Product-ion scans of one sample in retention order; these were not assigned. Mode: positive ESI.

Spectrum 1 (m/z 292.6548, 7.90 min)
m/z,интенсивность
86.096,0.086
104.106,0.448
112.991,0.405
118.919,0.277
124.998,0.262
136.929,0.320
158.041,0.095
162.944,0.186
167.045,0.123
180.954,0.217
184.074,1.000
192.957,0.093
198.967,0.190
228.977,0.141
236.986,0.112
240.031,0.076
240.099,0.409
254.997,0.096

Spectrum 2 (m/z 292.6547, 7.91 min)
m/z,интенсивность
81.074,0.095
104.107,0.396
124.997,0.377
130.997,0.119
136.931,0.248
139.027,0.153
149.017,0.153
154.942,0.186
162.948,0.269
166.062,0.191
178.048,0.106
180.957,0.184
184.072,1.000
210.969,0.203
240.101,0.625
241.107,0.161
258.028,0.110
263.120,0.140

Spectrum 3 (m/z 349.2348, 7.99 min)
m/z,интенсивность
79.053,0.065
85.064,0.065
109.099,0.098
111.080,0.098
118.074,0.065
119.083,0.100
137.098,0.086
139.075,0.089
145.103,0.101
147.079,0.089
149.134,0.079
155.106,0.179
160.122,0.075
169.069,0.072
239.119,0.069
347.225,0.148
347.255,0.085
349.234,1.000

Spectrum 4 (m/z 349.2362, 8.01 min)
m/z,интенсивность
85.025,0.074
93.071,0.099
101.060,0.157
107.087,0.103
109.100,0.174
119.086,0.090
131.084,0.163
145.106,0.074
147.079,0.134
149.130,0.135
155.107,0.104
159.114,0.086
165.092,0.086
180.958,0.081
185.076,0.108
201.120,0.082
329.249,0.076
349.236,1.000

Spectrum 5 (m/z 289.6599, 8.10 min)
m/z,интенсивность
83.050,0.269
97.099,0.457
104.106,0.457
121.102,0.327
125.001,0.486
139.997,0.260
166.065,0.298
180.958,0.346
181.026,0.279
184.074,1.000
189.008,0.293
196.930,0.317
210.967,0.351
223.995,0.274
240.101,0.659
256.017,0.399
258.002,0.433
273.006,0.312

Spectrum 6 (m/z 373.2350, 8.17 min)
m/z,интенсивность
119.055,0.029
130.086,0.026
130.997,0.026
131.087,0.026
133.096,0.031
153.063,0.026
173.133,0.024
183.068,0.026
197.136,0.030
259.093,0.025
277.252,0.030
325.207,0.025
327.239,0.028
353.250,0.033
357.252,0.031
371.218,0.584
371.311,0.034
373.237,1.000

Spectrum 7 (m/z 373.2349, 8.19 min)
m/z,интенсивность
79.056,0.040
95.082,0.039
115.078,0.067
117.069,0.044
119.086,0.053
135.077,0.039
145.105,0.050
175.114,0.053
177.169,0.053
205.085,0.041
231.100,0.074
241.158,0.043
259.095,0.043
303.167,0.060
321.200,0.038
331.109,0.046
371.219,0.700
373.237,1.000

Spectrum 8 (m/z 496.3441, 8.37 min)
m/z,интенсивность
86.096,0.151
104.106,0.452
105.071,0.023
105.111,0.034
125.000,0.229
166.062,0.075
181.025,0.118
184.073,0.563
185.080,0.038
240.099,0.090
313.272,0.028
478.316,0.024
493.310,0.020
494.360,1.000
496.345,0.332

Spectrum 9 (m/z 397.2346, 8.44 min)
m/z,интенсивность
109.098,0.067
119.089,0.045
124.999,0.068
127.121,0.044
142.123,0.046
145.104,0.050
159.116,0.082
169.016,0.051
184.074,0.054
198.970,0.051
228.062,0.044
241.108,0.042
267.120,0.042
301.256,0.044
331.220,0.049
378.310,0.049
395.220,0.175
397.236,1.000

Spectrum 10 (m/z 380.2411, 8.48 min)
m/z,интенсивность
105.033,0.025
105.071,0.024
107.087,0.025
151.113,0.042
155.085,0.023
187.107,0.028
188.074,0.023
202.965,0.032
209.113,0.029
231.216,0.025
262.945,0.023
268.116,0.043
331.190,0.031
336.319,0.028
347.219,0.028
353.159,0.025
377.398,0.025
380.243,1.000

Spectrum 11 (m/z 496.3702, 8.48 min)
m/z,интенсивность
86.061,0.097
86.095,0.106
104.107,0.722
124.999,0.249
166.062,0.066
181.025,0.023
184.073,0.537
185.080,0.039
240.098,0.045
258.111,0.030
287.209,0.024
307.204,0.019
313.274,0.020
391.252,0.018
478.330,0.020
493.313,0.019
494.360,0.196
496.374,1.000

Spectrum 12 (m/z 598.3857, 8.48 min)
m/z,интенсивность
104.106,0.377
124.085,0.066
125.000,0.107
184.071,0.500
186.111,0.057
227.195,0.051
235.100,0.058
239.126,0.081
341.305,1.000
342.314,0.210
343.203,0.074
373.236,0.052
415.189,0.052
506.364,0.070
507.364,0.055
567.227,0.138
596.338,0.095
598.380,0.667

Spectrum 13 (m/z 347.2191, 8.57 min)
m/z,интенсивность
77.006,0.077
85.032,0.046
119.086,0.086
130.999,0.041
131.085,0.070
147.081,0.043
151.038,0.082
163.074,0.041
179.146,0.047
189.125,0.047
209.119,0.045
235.157,0.055
247.138,0.049
249.139,0.082
317.210,0.059
329.247,0.109
333.209,0.047
347.217,1.000

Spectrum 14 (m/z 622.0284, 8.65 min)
m/z,интенсивность
162.948,0.054
175.075,0.073
184.075,0.515
191.108,0.065
199.002,0.070
227.924,0.063
265.014,0.067
283.024,0.177
298.166,0.072
331.953,0.066
341.310,0.095
430.342,0.069
443.252,0.173
524.372,0.052
578.280,0.060
620.405,0.195
620.452,0.091
622.029,1.000

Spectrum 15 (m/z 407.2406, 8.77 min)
m/z,интенсивность
77.004,0.051
80.948,0.056
121.101,0.044
167.104,0.116
175.148,0.057
184.074,0.110
185.129,0.052
225.075,0.069
235.097,0.070
295.117,0.133
299.677,0.061
309.177,0.056
337.203,0.076
347.216,0.130
387.325,0.210
393.255,0.045
405.307,0.060
407.242,1.000

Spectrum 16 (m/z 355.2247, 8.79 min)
m/z,интенсивность
107.085,0.023
109.100,0.017
119.086,0.036
123.119,0.019
145.064,0.025
149.060,0.018
151.118,0.019
163.153,0.035
165.127,0.017
187.134,0.017
190.088,0.020
195.021,0.020
230.127,0.019
265.221,0.018
331.303,0.025
337.278,0.021
351.199,0.018
355.227,1.000

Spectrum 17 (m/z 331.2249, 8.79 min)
m/z,интенсивность
77.007,0.149
79.054,0.078
91.049,0.076
93.069,0.104
111.076,0.078
117.073,0.080
123.081,0.086
133.100,0.075
175.071,0.076
187.111,0.114
212.205,0.076
240.271,0.123
249.122,0.076
283.213,0.090
291.164,0.144
300.175,0.086
329.241,0.129
331.226,1.000

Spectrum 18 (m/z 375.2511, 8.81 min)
m/z,интенсивность
81.069,0.064
93.069,0.048
115.040,0.058
119.086,0.053
121.100,0.050
133.083,0.048
133.098,0.062
135.122,0.057
155.069,0.043
175.142,0.045
187.124,0.040
247.172,0.046
307.168,0.040
315.241,0.069
332.309,0.048
349.316,0.041
373.236,0.107
375.253,1.000

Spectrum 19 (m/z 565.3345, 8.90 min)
m/z,интенсивность
81.072,0.051
95.083,0.063
128.100,0.061
139.070,0.043
170.055,0.043
184.076,0.074
201.111,0.053
263.178,0.045
361.175,0.044
367.242,0.044
389.262,0.054
546.368,0.049
562.329,0.067
562.409,0.060
563.223,0.046
563.386,0.067
563.427,0.066
565.337,1.000

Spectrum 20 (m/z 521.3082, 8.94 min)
m/z,интенсивность
86.096,0.082
93.070,0.026
104.106,0.339
125.000,0.082
133.100,0.057
166.060,0.045
184.073,1.000
280.048,0.023
299.154,0.027
300.219,0.024
307.173,0.022
341.314,0.025
342.306,0.026
485.327,0.024
506.364,0.080
519.323,0.025
519.394,0.028
521.308,0.327

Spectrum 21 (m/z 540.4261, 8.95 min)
m/z,интенсивность
104.106,0.107
121.098,0.084
123.117,0.235
124.999,0.085
166.057,0.069
184.073,0.422
185.073,0.066
209.082,0.085
269.130,0.061
283.263,0.572
284.268,0.098
300.286,0.068
340.321,0.882
341.329,0.113
364.235,0.064
537.361,0.097
538.410,0.113
540.425,1.000

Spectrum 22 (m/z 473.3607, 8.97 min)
m/z,интенсивность
91.058,0.051
109.101,0.129
158.104,0.056
161.131,0.054
184.074,0.156
191.174,0.067
202.145,0.050
221.154,0.078
233.189,0.067
235.149,0.051
239.129,0.051
249.179,0.064
319.239,0.050
437.342,0.132
455.348,0.150
456.357,0.096
457.351,0.061
473.358,1.000

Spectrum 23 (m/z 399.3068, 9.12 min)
m/z,интенсивность
93.073,0.071
95.084,0.055
105.069,0.059
131.087,0.075
144.958,0.046
157.089,0.045
161.126,0.050
184.072,0.058
225.020,0.044
227.183,0.051
324.205,0.049
341.256,0.060
379.309,0.060
380.709,0.046
392.084,0.046
397.204,0.073
397.240,0.085
399.308,1.000

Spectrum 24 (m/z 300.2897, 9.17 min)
m/z,интенсивность
83.086,0.150
86.101,0.096
95.087,0.112
115.962,0.098
133.098,0.118
143.084,0.107
151.077,0.102
151.119,0.141
151.150,0.100
157.124,0.112
174.985,0.093
179.142,0.121
203.017,0.100
255.213,0.107
276.263,0.109
282.283,0.100
283.263,0.310
300.292,1.000

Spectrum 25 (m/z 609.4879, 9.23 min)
m/z,интенсивность
81.069,0.086
95.085,0.062
117.069,0.050
119.085,0.075
131.085,0.075
143.084,0.067
145.099,0.100
161.130,0.056
169.100,0.068
173.133,0.049
175.150,0.052
213.164,0.062
227.180,0.064
293.244,0.083
355.269,0.057
545.433,0.075
577.465,0.106
609.489,1.000

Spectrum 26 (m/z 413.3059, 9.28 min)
m/z,интенсивность
107.084,0.121
109.064,0.048
121.099,0.048
133.062,0.044
137.131,0.046
145.100,0.048
147.081,0.064
161.134,0.081
184.074,0.076
277.215,0.066
278.219,0.057
319.198,0.067
351.247,0.043
351.652,0.045
367.302,0.053
395.307,0.090
399.288,0.049
413.307,1.000

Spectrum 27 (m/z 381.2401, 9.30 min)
m/z,интенсивность
128.061,0.009
129.070,0.009
131.086,0.017
134.098,0.009
143.084,0.013
145.063,0.008
149.098,0.010
157.099,0.010
161.133,0.010
173.102,0.008
185.135,0.013
199.109,0.018
225.158,0.008
341.241,0.009
345.274,0.009
350.246,0.014
379.302,0.008
381.241,1.000

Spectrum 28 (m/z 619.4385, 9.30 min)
m/z,интенсивность
113.059,0.025
129.022,0.015
164.085,0.014
170.966,0.016
183.026,0.014
184.072,0.067
195.181,0.015
246.918,0.017
413.976,0.013
418.303,0.015
425.272,0.018
437.235,0.018
489.332,0.014
539.998,0.023
541.026,0.021
565.384,0.016
605.408,0.018
619.440,1.000

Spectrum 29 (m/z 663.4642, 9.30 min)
m/z,интенсивность
117.070,0.025
124.998,0.043
140.070,0.019
184.073,0.610
185.076,0.037
323.144,0.025
329.208,0.020
345.275,0.020
355.951,0.020
357.245,0.043
358.250,0.020
381.236,0.029
424.787,0.024
460.811,0.020
478.328,0.024
518.384,0.021
647.512,0.028
663.464,1.000

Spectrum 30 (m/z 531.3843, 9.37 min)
m/z,интенсивность
143.090,0.015
145.099,0.019
155.106,0.025
165.128,0.026
168.040,0.015
189.003,0.025
230.142,0.014
283.142,0.014
317.249,0.031
326.289,0.014
357.241,0.022
360.252,0.015
405.396,0.016
511.308,0.014
513.394,0.016
516.376,0.026
529.350,0.058
531.385,1.000

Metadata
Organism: Homo sapiens
Acquired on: maXis 4G
Preparation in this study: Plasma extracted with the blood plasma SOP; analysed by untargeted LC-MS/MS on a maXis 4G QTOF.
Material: blood plasma
Clinical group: healthy
Data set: Nobel twin study blood plasma
Keywords: blood, serum, twins, NAFLD, Cirrhosis
MassIVE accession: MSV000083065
